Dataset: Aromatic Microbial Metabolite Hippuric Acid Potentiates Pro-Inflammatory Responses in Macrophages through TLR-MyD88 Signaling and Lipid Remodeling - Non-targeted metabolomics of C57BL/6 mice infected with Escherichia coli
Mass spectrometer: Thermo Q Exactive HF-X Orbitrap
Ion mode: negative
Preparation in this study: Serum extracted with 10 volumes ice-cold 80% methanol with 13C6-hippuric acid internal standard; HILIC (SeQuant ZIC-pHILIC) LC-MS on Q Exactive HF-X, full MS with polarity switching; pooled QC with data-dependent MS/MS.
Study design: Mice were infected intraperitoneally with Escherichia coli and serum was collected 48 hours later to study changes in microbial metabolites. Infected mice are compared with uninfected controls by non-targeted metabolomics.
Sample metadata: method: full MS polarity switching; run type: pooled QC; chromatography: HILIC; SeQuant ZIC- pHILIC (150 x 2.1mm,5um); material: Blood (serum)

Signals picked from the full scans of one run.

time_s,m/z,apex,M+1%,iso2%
647,262.9631,6.0e5,-,-
647,117.9287,4.6e5,-,-
647,273.8833,2.8e5,-,-
647,312.0079,2.4e5,-,-
647,114.9340,2.1e5,-,-
648,172.9580,8.4e5,-,-
648,294.9156,3.4e5,-,-
648,259.0133,2.5e5,-,-
648,236.0236,2.0e5,-,-
649,165.0405,1.4e6,5,-
649,168.9813,1.1e6,-,-
649,313.0043,9.2e5,5,-
649,216.9813,4.6e5,-,-
649,390.9817,4.6e5,-,-
651,191.0199,2.9e6,-,-
651,205.0354,9.9e5,7,-
651,303.0836,6.8e5,12,-
651,285.0731,2.2e5,-,-
654,146.0459,7.4e5,-,-
654,279.2330,3.9e5,-,-
654,190.0358,3.6e5,-,-
654,281.2487,3.0e5,-,-
655,138.0197,3.1e6,-,-
655,101.0608,1.9e6,-,-
655,226.9420,9.7e5,-,-
655,333.0288,6.4e5,-,-
655,366.9369,3.3e5,-,-
655,633.1280,2.8e5,20,-
655,340.9405,2.5e5,-,-
655,288.9596,2.4e5,-,-
656,611.1457,3.6e6,21,8
656,667.0659,2.6e6,23,44
656,305.0690,1.0e6,-,-
656,289.0680,7.7e5,9,-
656,334.0265,3.2e5,26,-
656,271.0573,2.4e5,-,-
656,689.0480,2.0e5,26,46
656,671.0576,2.0e5,29,-
659,76.9700,4.4e5,-,-
659,330.9115,3.1e5,-,-
